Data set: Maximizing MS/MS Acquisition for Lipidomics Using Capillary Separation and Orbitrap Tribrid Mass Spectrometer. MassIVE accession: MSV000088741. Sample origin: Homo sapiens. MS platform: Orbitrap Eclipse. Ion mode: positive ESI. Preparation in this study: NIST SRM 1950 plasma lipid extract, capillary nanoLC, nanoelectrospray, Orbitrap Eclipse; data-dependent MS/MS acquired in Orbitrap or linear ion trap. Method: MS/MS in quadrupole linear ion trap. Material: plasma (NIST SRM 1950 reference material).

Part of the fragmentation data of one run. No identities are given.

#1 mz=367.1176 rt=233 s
[56.997,9]
[59.010,15]
[69.051,5]
[84.904,13]
[117.012,5]
[226.006,56]
[243.249,4]
[244.008,100]
[331.070,5]
[348.949,6]

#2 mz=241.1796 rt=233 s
[54.982,100]
[56.993,98]
[69.074,94]
[80.999,74]
[83.094,85]
[95.094,80]
[97.046,72]
[109.063,80]
[157.024,81]
[197.046,70]

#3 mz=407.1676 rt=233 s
[56.973,65]
[111.068,73]
[220.991,38]
[227.030,89]
[242.890,64]
[244.120,52]
[276.871,39]
[339.078,50]
[360.999,42]
[389.083,100]

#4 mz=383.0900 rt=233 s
[80.995,8]
[109.038,7]
[126.119,31]
[136.918,7]
[159.876,7]
[216.012,39]
[241.021,7]
[242.050,100]
[259.915,29]
[327.025,20]

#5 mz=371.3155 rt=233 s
[73.011,72]
[91.016,100]
[110.929,31]
[129.061,56]
[130.131,33]
[151.019,29]
[270.922,26]
[285.143,37]
[287.056,82]
[355.092,51]

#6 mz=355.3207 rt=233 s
[57.001,6]
[67.097,3]
[72.973,73]
[75.006,4]
[91.071,62]
[95.000,4]
[148.993,4]
[269.055,16]
[284.934,100]
[339.092,4]

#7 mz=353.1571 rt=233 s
[56.961,24]
[83.099,15]
[98.963,100]
[100.007,39]
[111.127,16]
[161.096,15]
[169.042,15]
[170.948,11]
[230.148,26]
[335.337,16]

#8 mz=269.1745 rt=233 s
[54.907,27]
[56.958,5]
[68.997,3]
[81.081,4]
[83.000,3]
[95.044,2]
[99.014,100]
[109.078,3]
[135.142,2]
[153.162,2]

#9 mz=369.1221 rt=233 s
[72.982,71]
[91.027,66]
[101.041,46]
[110.987,77]
[129.035,87]
[130.089,35]
[146.974,42]
[284.922,34]
[285.981,100]
[356.031,52]

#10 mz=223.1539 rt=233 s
[73.044,18]
[74.979,8]
[93.037,11]
[107.045,4]
[120.994,4]
[123.036,3]
[148.981,100]
[177.049,8]
[205.127,4]
[209.063,8]

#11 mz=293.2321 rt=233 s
[57.044,11]
[59.077,14]
[101.036,100]
[123.041,17]
[125.068,7]
[149.041,20]
[163.145,9]
[181.101,7]
[237.117,13]
[275.133,8]

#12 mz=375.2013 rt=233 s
[72.930,42]
[91.058,46]
[92.955,22]
[99.056,100]
[107.087,23]
[108.002,26]
[214.040,22]
[253.738,29]
[356.969,55]
[357.406,29]

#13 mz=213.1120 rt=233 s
[45.906,18]
[57.002,42]
[71.046,14]
[76.992,10]
[95.002,100]
[99.065,10]
[105.140,17]
[140.901,73]
[157.975,15]
[185.964,16]

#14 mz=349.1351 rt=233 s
[56.977,28]
[84.964,6]
[99.941,8]
[118.837,6]
[121.014,6]
[147.027,100]
[149.009,17]
[199.083,6]
[229.038,80]
[270.996,8]

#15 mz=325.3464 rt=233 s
[68.941,100]
[83.004,62]
[84.990,73]
[95.017,82]
[111.149,61]
[123.058,82]
[135.175,54]
[157.025,44]
[189.193,45]
[307.054,85]

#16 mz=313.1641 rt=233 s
[54.963,66]
[56.977,5]
[81.075,41]
[91.064,100]
[92.109,64]
[99.050,11]
[148.982,38]
[149.977,30]
[225.091,78]
[226.023,10]

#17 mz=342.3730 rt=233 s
[56.911,47]
[71.075,20]
[73.033,41]
[73.908,19]
[85.033,20]
[91.006,33]
[99.052,100]
[100.094,29]
[325.717,12]
[326.244,14]

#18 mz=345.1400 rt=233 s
[107.998,100]
[129.100,21]
[189.188,23]
[214.975,22]
[223.774,25]
[224.165,60]
[248.887,30]
[255.161,37]
[301.132,22]
[329.345,24]

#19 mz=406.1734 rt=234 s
[70.962,46]
[134.913,61]
[148.941,85]
[179.230,56]
[207.081,53]
[223.089,53]
[226.919,39]
[227.993,38]
[229.143,65]
[298.840,100]

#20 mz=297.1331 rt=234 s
[69.031,13]
[73.033,24]
[86.970,18]
[98.988,25]
[226.160,55]
[226.833,44]
[227.270,23]
[227.954,100]
[282.062,17]
[284.018,37]

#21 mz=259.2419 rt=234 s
[56.924,44]
[101.043,48]
[111.034,46]
[129.033,75]
[158.986,42]
[175.126,55]
[184.991,30]
[212.986,61]
[215.001,100]
[241.098,31]

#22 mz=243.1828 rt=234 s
[54.923,100]
[57.012,44]
[84.985,38]
[102.103,58]
[113.109,81]
[123.078,41]
[202.073,38]
[215.060,61]
[220.116,40]
[225.170,47]

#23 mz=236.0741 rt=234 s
[56.050,11]
[57.032,50]
[58.013,15]
[76.926,10]
[95.057,48]
[97.049,7]
[104.957,12]
[140.975,84]
[180.065,32]
[219.032,100]

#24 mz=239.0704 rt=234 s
[44.944,24]
[56.944,16]
[72.979,25]
[89.044,22]
[91.056,54]
[94.995,15]
[104.956,22]
[109.094,13]
[133.127,12]
[221.124,100]

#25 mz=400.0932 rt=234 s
[56.961,67]
[88.080,39]
[111.008,60]
[129.017,51]
[146.987,36]
[199.176,100]
[213.895,36]
[215.148,49]
[258.951,54]
[300.176,29]

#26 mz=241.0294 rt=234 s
[57.051,28]
[86.065,70]
[88.058,25]
[113.910,43]
[126.090,56]
[157.935,100]
[159.938,60]
[175.952,50]
[213.918,48]
[215.974,80]

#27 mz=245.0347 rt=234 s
[54.946,40]
[82.973,17]
[84.034,35]
[98.954,28]
[145.021,39]
[160.974,42]
[162.914,76]
[204.018,45]
[216.939,36]
[221.970,100]

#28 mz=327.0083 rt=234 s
[72.916,6]
[90.997,7]
[98.992,32]
[153.988,10]
[181.144,5]
[221.140,72]
[225.035,35]
[233.099,6]
[239.051,100]
[251.874,6]

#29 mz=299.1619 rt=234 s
[54.945,22]
[57.000,28]
[83.040,14]
[85.083,20]
[97.107,14]
[227.051,19]
[228.856,14]
[253.205,24]
[281.060,100]
[283.066,52]

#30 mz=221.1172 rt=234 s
[73.066,98]
[74.033,61]
[75.048,6]
[85.978,4]
[87.016,7]
[91.064,100]
[92.116,65]
[95.000,5]
[95.979,5]
[204.002,46]

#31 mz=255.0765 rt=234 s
[56.926,100]
[68.908,70]
[71.055,68]
[83.101,49]
[97.029,66]
[111.077,46]
[113.995,45]
[135.151,55]
[195.078,45]
[237.080,58]

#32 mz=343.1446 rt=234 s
[56.957,30]
[72.985,86]
[83.083,40]
[90.952,91]
[99.120,28]
[105.124,73]
[163.011,100]
[219.866,36]
[325.308,25]
[326.854,32]

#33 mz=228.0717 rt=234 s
[54.959,100]
[55.946,60]
[56.984,24]
[59.982,28]
[73.047,37]
[83.059,79]
[84.112,41]
[109.114,19]
[200.027,22]
[210.132,16]

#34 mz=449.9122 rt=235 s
[91.067,19]
[98.943,100]
[134.928,20]
[210.959,38]
[320.996,35]
[322.812,35]
[355.137,30]
[362.115,16]
[362.984,17]
[397.119,15]

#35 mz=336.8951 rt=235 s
[58.945,86]
[86.980,100]
[123.086,33]
[149.168,22]
[192.956,23]
[219.176,21]
[277.182,21]
[292.859,24]
[308.943,31]
[319.092,40]

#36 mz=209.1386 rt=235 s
[56.950,100]
[69.100,25]
[83.084,19]
[125.118,29]
[135.036,26]
[137.037,23]
[151.069,32]
[153.022,53]
[193.097,94]
[194.171,29]

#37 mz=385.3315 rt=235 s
[73.002,15]
[91.067,12]
[148.984,18]
[166.962,15]
[221.083,33]
[224.956,100]
[227.018,14]
[239.143,39]
[295.099,14]
[298.992,20]

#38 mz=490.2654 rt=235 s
[99.106,100]
[228.242,8]
[240.883,14]
[313.291,11]
[349.332,10]
[356.989,7]
[402.180,29]
[420.028,14]
[455.291,9]
[478.406,11]

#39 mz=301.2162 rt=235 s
[99.085,37]
[107.131,36]
[126.102,43]
[210.982,52]
[214.945,67]
[215.850,39]
[216.178,36]
[241.899,100]
[254.951,40]
[283.019,54]

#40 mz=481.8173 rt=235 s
[359.062,73]
[407.033,35]
[407.669,83]
[408.085,100]
[410.901,62]
[425.458,89]
[425.974,42]
[436.717,52]
[439.760,33]
[443.656,50]

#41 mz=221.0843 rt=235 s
[73.013,28]
[74.997,13]
[91.038,28]
[93.009,11]
[95.027,5]
[99.053,5]
[148.991,100]
[176.949,7]
[205.159,5]
[208.953,12]

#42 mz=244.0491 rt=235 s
[54.954,78]
[72.987,34]
[83.111,100]
[84.961,13]
[102.929,4]
[112.021,10]
[131.894,4]
[159.886,27]
[216.048,12]
[226.048,5]

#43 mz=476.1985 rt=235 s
[167.074,50]
[221.177,50]
[226.077,78]
[238.983,50]
[298.132,77]
[300.048,49]
[300.999,53]
[301.970,74]
[371.097,100]
[372.034,72]

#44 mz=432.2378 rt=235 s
[91.105,6]
[119.015,100]
[133.114,6]
[135.068,46]
[281.103,6]
[336.849,5]
[344.133,7]
[361.017,14]
[362.005,10]
[414.049,21]

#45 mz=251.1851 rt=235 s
[56.990,59]
[59.035,99]
[59.915,42]
[98.954,21]
[150.012,37]
[159.062,17]
[163.150,16]
[196.062,95]
[233.959,44]
[235.154,100]

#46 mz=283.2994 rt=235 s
[54.938,10]
[88.102,37]
[142.051,100]

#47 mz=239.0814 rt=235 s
[56.951,16]
[72.983,37]
[89.017,25]
[91.095,46]
[95.102,9]
[105.051,14]
[121.073,10]
[123.089,20]
[163.072,9]
[221.062,100]

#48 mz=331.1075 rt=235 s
[91.029,8]
[99.001,100]
[108.054,46]
[117.129,10]
[176.963,9]
[203.095,6]
[228.927,17]
[229.273,8]
[270.788,10]
[271.126,23]

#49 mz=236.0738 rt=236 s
[56.910,54]
[60.000,34]
[87.028,54]
[95.063,37]
[122.150,99]
[163.881,57]
[181.866,48]
[202.122,34]
[209.983,40]
[220.983,100]

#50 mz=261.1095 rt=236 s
[95.108,68]
[135.076,46]
[148.970,100]
[159.948,70]
[173.002,41]
[202.925,41]
[215.946,47]
[219.134,70]
[233.247,47]
[243.102,88]

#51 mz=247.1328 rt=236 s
[56.889,20]
[68.900,18]
[96.972,19]
[107.062,18]
[109.023,30]
[121.109,24]
[122.947,18]
[177.126,42]
[223.851,100]
[229.020,53]

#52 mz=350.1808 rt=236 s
[88.924,29]
[99.130,71]
[123.015,36]
[133.010,58]
[147.156,68]
[148.007,100]
[171.100,86]
[209.055,43]
[229.282,39]
[230.919,42]

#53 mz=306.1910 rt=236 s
[54.901,9]
[56.954,7]
[83.103,7]
[95.044,7]
[99.005,12]
[100.030,11]
[121.044,100]
[148.945,14]
[213.180,27]
[289.100,21]

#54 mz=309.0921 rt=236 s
[56.897,16]
[58.944,100]
[71.105,3]
[91.025,3]
[109.143,4]
[117.140,4]
[122.927,19]
[148.890,3]
[213.088,5]
[291.116,5]

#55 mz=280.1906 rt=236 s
[56.967,17]
[58.038,9]
[59.043,8]
[86.995,8]
[95.076,5]
[100.989,9]
[148.978,86]
[149.932,100]
[158.933,4]
[207.091,12]

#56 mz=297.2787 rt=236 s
[55.001,23]
[56.966,12]
[73.006,30]
[81.028,15]
[91.025,28]
[225.079,45]
[225.991,19]
[226.939,100]
[228.927,17]
[282.910,16]

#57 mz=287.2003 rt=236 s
[68.986,29]
[72.949,15]
[81.091,15]
[99.006,100]
[111.098,45]
[125.008,25]
[143.023,15]
[160.930,13]
[161.813,32]
[217.914,15]

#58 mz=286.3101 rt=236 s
[56.976,59]
[97.063,41]
[109.123,42]
[144.948,51]
[152.931,50]
[163.077,100]
[215.155,40]
[219.155,62]
[244.995,71]
[269.751,56]

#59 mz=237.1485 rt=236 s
[56.906,23]
[59.000,28]
[95.079,25]
[107.084,27]
[121.141,29]
[135.096,19]
[137.054,23]
[179.076,31]
[220.121,21]
[237.151,100]

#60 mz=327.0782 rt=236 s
[72.979,11]
[98.985,39]
[153.966,8]
[174.850,7]
[221.093,64]
[224.958,33]
[233.836,8]
[239.108,100]
[251.117,12]
[251.987,8]

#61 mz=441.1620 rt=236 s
[58.906,7]
[99.085,100]
[100.066,35]
[181.131,9]
[203.200,14]
[300.957,12]
[352.182,16]
[353.082,23]
[353.383,10]
[389.361,5]

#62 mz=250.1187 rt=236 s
[56.890,43]
[58.918,100]
[79.115,28]
[81.047,69]
[86.982,35]
[87.975,23]
[118.983,32]
[161.919,21]
[203.935,51]
[232.033,25]

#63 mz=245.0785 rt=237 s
[54.942,42]
[83.070,36]
[84.045,31]
[99.034,54]
[144.916,48]
[161.034,63]
[163.009,79]
[204.039,63]
[217.098,24]
[221.996,100]

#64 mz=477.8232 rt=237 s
[149.115,34]
[222.985,60]
[227.154,100]
[240.137,52]
[241.072,43]
[298.003,76]
[300.018,49]
[368.889,40]
[372.223,77]
[428.772,42]

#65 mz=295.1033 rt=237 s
[54.937,74]
[72.999,39]
[73.921,32]
[80.092,38]
[80.989,28]
[99.068,60]
[225.947,54]
[227.029,71]
[228.044,100]
[281.981,46]

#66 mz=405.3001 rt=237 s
[56.962,44]
[71.020,100]
[148.861,72]
[222.980,47]
[223.827,46]
[226.024,51]
[226.916,72]
[228.100,56]
[241.959,55]
[298.166,77]

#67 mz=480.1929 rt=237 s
[166.963,30]
[223.027,52]
[240.981,100]
[297.067,59]
[299.183,45]
[301.029,31]
[355.006,25]
[357.413,30]
[371.900,27]
[373.128,60]

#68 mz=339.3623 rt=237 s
[56.990,100]
[68.943,43]
[71.031,59]
[84.939,30]
[94.954,30]
[97.105,49]
[135.092,44]
[223.143,32]
[243.973,35]
[321.010,42]

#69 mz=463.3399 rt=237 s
[73.031,15]
[91.004,12]
[148.903,8]
[167.982,6]
[340.841,5]
[342.053,19]
[358.981,23]
[359.990,100]
[429.151,5]
[430.139,34]

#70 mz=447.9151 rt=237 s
[73.027,22]
[91.083,18]
[98.923,69]
[149.007,19]
[209.102,16]
[318.879,15]
[320.791,25]
[360.071,20]
[360.840,25]
[361.939,100]

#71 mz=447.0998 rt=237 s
[71.023,20]
[73.077,20]
[85.041,31]
[91.026,23]
[98.975,45]
[149.002,100]
[167.123,19]
[342.849,19]
[359.049,23]
[360.910,94]

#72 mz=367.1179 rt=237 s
[57.012,12]
[58.894,19]
[101.040,100]
[142.134,7]
[226.032,12]
[227.131,25]
[244.055,19]
[244.945,34]
[332.006,9]
[350.084,22]

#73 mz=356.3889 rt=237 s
[56.940,36]
[73.023,64]
[73.984,27]
[91.050,61]
[91.949,32]
[161.100,11]
[249.008,13]
[269.999,12]
[285.114,56]
[285.957,100]

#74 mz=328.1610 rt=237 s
[57.032,7]
[72.985,9]
[91.098,8]
[98.927,21]
[221.061,73]
[225.007,30]
[232.903,6]
[234.151,10]
[239.030,100]
[251.923,6]

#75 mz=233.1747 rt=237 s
[57.039,68]
[58.930,59]
[69.083,37]
[84.985,38]
[130.994,43]
[162.994,58]
[173.058,62]
[177.053,43]
[204.975,45]
[215.054,100]

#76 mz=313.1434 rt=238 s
[54.985,53]
[56.968,44]
[81.076,42]
[91.035,48]
[92.102,45]
[121.077,51]
[139.060,100]
[148.986,46]
[203.127,87]
[226.026,42]

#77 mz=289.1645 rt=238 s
[54.931,30]
[57.077,21]
[83.072,28]
[90.943,47]
[99.104,100]
[120.989,28]
[163.179,22]
[211.136,23]
[229.121,52]
[271.089,32]

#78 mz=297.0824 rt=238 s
[57.022,32]
[73.032,38]
[80.946,31]
[91.024,45]
[92.022,31]
[226.101,50]
[227.033,95]
[227.825,68]
[228.139,100]
[281.979,25]

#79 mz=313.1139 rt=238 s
[54.960,69]
[56.968,5]
[81.012,35]
[91.055,100]
[92.090,60]
[98.995,11]
[149.019,45]
[149.973,27]
[225.183,81]
[226.101,8]

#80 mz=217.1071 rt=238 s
[77.036,17]
[95.059,100]
[105.048,14]
[140.958,32]
[161.109,1]
[203.138,1]

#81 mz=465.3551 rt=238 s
[73.079,28]
[91.044,21]
[91.994,16]
[343.926,33]
[359.102,17]
[361.034,33]
[361.982,100]
[431.891,12]
[432.222,67]
[436.480,17]

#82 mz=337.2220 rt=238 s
[56.999,36]
[58.969,52]
[83.014,22]
[87.025,100]
[97.029,26]
[102.045,33]
[122.948,22]
[125.078,24]
[277.150,26]
[318.998,23]

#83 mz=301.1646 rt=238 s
[71.025,42]
[99.106,53]
[109.136,41]
[131.026,29]
[241.959,100]
[255.154,29]
[259.980,35]
[282.905,36]
[283.247,40]
[285.014,49]

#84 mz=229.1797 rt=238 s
[55.014,10]
[69.017,20]
[83.063,5]
[97.088,5]
[100.063,100]
[107.988,35]
[108.968,7]
[114.118,14]
[115.081,10]
[151.031,5]

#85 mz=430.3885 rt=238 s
[73.050,27]
[90.987,31]
[99.089,43]
[148.884,17]
[166.903,12]
[203.872,15]
[204.191,19]
[342.092,22]
[358.985,29]
[360.054,100]

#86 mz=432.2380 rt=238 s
[57.009,27]
[71.019,37]
[85.118,32]
[98.927,100]
[119.155,42]
[120.152,11]
[134.925,15]
[149.028,40]
[208.933,12]
[210.817,15]

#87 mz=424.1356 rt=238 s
[99.080,100]
[100.136,28]
[155.144,40]
[163.971,20]
[279.111,33]
[283.941,28]
[295.108,33]
[379.106,31]
[397.181,22]
[407.284,33]

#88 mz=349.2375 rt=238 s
[56.941,17]
[83.102,10]
[107.012,8]
[109.077,10]
[147.028,100]
[149.037,20]
[228.813,15]
[229.180,6]
[289.067,10]
[331.246,12]

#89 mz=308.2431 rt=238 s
[56.934,62]
[58.920,60]
[89.078,18]
[98.964,22]
[101.069,100]
[115.017,24]
[120.966,34]
[121.993,25]
[129.017,43]
[213.058,19]

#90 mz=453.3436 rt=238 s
[121.077,59]
[227.041,100]
[228.080,47]
[301.077,69]
[313.349,37]
[371.244,70]
[379.375,45]
[396.692,39]
[408.962,46]
[435.395,43]

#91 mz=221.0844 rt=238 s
[56.978,4]
[72.930,23]
[74.990,13]
[91.016,19]
[93.022,13]
[94.978,4]
[123.023,4]
[149.015,100]
[177.072,9]
[209.039,12]

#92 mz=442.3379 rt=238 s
[57.020,15]
[58.990,29]
[80.950,14]
[99.074,100]
[100.084,51]
[102.108,17]
[126.924,15]
[202.171,16]
[330.064,18]
[352.998,52]

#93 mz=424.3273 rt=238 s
[56.966,7]
[95.881,4]
[98.996,100]
[101.029,16]
[137.052,5]
[157.038,4]
[185.164,4]
[301.093,5]
[352.152,7]
[405.701,5]

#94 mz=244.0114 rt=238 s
[54.935,83]
[72.976,24]
[83.111,100]
[84.876,33]
[112.062,10]
[159.892,30]
[180.120,10]
[187.953,16]
[215.923,12]
[226.250,12]

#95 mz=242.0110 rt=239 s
[86.105,73]
[88.027,21]
[114.064,20]
[126.154,43]
[157.966,100]
[159.926,28]
[175.976,30]
[200.073,20]
[213.993,13]
[215.968,68]

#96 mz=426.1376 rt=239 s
[56.963,5]
[101.023,18]
[197.157,5]
[210.110,5]
[229.001,100]
[231.097,6]
[268.206,6]
[270.922,62]
[349.044,24]
[398.436,4]

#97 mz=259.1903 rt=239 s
[57.049,55]
[86.061,53]
[100.990,64]
[111.037,75]
[129.007,66]
[158.827,100]
[212.982,82]
[215.041,76]
[217.115,76]
[241.131,55]

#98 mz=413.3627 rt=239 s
[71.010,97]
[85.067,67]
[101.005,51]
[111.006,40]
[115.119,24]
[128.942,43]
[189.093,44]
[211.097,20]
[287.079,21]
[301.099,100]

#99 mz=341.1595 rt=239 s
[56.931,18]
[68.994,9]
[73.057,91]
[74.050,42]
[90.946,100]
[92.063,26]
[99.037,36]
[100.059,18]
[269.867,8]
[325.853,51]

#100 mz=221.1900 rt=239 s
[73.013,100]
[74.950,3]
[91.029,95]
[93.083,3]
[95.062,12]
[105.039,4]
[143.010,5]
[161.081,3]
[179.051,3]
[207.054,3]

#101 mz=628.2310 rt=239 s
[148.889,54]
[221.074,64]
[223.111,68]
[224.985,60]
[226.026,54]
[227.060,52]
[239.048,54]
[240.037,100]
[241.091,97]
[372.838,52]

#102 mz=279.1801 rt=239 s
[56.955,30]
[68.965,23]
[73.009,66]
[91.018,48]
[95.105,22]
[97.022,19]
[109.014,17]
[151.017,29]
[265.063,55]
[267.006,100]

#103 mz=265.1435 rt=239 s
[56.938,100]
[94.970,44]
[96.987,39]
[121.085,52]
[123.108,38]
[125.073,33]
[149.052,81]
[163.009,34]
[177.117,66]
[247.139,32]

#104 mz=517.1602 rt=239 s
[72.994,11]
[90.956,14]
[167.020,22]
[221.077,83]
[225.048,80]
[227.210,10]
[239.095,100]
[298.957,11]
[355.000,19]
[433.224,12]

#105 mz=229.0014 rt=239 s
[57.002,28]
[88.950,53]
[100.017,87]
[100.968,76]
[108.040,54]
[109.057,100]
[148.001,62]
[184.013,41]
[202.019,76]
[212.088,72]

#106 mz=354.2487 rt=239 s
[56.924,28]
[58.968,100]
[72.908,19]
[87.050,83]
[99.038,30]
[101.012,42]
[103.001,62]
[117.123,18]
[127.987,17]
[248.851,18]

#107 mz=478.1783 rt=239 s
[148.924,59]
[167.008,57]
[223.006,70]
[224.985,80]
[227.062,75]
[238.970,93]
[297.100,94]
[298.943,69]
[301.035,92]
[371.124,100]

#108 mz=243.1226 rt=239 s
[54.943,59]
[56.984,71]
[62.046,38]
[81.116,73]
[84.975,53]
[123.122,100]
[145.011,43]
[159.018,47]
[193.096,49]
[202.075,84]

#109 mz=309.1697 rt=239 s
[56.973,12]
[59.028,100]
[94.987,3]
[109.092,3]
[116.978,11]
[122.967,20]
[137.004,3]
[159.111,3]
[207.101,2]
[291.201,9]

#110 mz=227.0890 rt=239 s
[54.961,100]
[56.951,3]
[72.998,20]
[83.042,46]
[85.015,3]
[95.108,3]
[109.126,3]
[121.061,4]
[123.119,3]
[209.053,5]

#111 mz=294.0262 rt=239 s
[87.034,35]
[101.070,100]
[102.004,40]
[113.963,30]
[157.035,52]
[161.037,44]
[164.068,53]
[193.832,22]
[220.990,23]
[276.216,21]

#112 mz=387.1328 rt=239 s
[149.026,28]
[221.129,27]
[223.079,35]
[225.013,76]
[226.016,33]
[227.079,100]
[239.107,38]
[241.057,45]
[299.044,28]
[301.036,40]

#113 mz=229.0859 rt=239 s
[54.997,8]
[69.025,15]
[73.094,4]
[88.091,5]
[95.105,4]
[100.119,100]
[108.112,21]
[114.089,13]
[115.105,9]
[150.913,3]

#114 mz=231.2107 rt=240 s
[57.036,89]
[107.127,94]
[111.045,70]
[121.068,76]
[135.052,73]
[149.037,68]
[174.909,66]
[195.108,57]
[203.042,100]
[213.154,75]

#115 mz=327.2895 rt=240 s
[56.919,10]
[95.025,9]
[98.905,100]
[109.013,7]
[113.016,8]
[151.914,8]
[153.019,19]
[174.955,15]
[229.009,10]
[233.015,31]

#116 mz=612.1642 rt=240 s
[223.000,15]
[238.908,14]
[284.957,23]
[298.985,37]
[300.117,15]
[300.928,13]
[354.976,94]
[356.030,48]
[356.928,100]
[357.303,25]

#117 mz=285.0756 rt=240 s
[54.923,58]
[88.108,68]
[99.030,100]
[141.994,77]
[143.120,58]
[144.124,87]
[159.975,65]
[216.092,40]
[267.217,39]
[268.851,85]

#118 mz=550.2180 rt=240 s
[221.080,49]
[222.073,58]
[223.104,78]
[227.055,69]
[239.247,82]
[240.041,100]
[241.187,76]
[297.027,70]
[371.083,54]
[372.129,70]
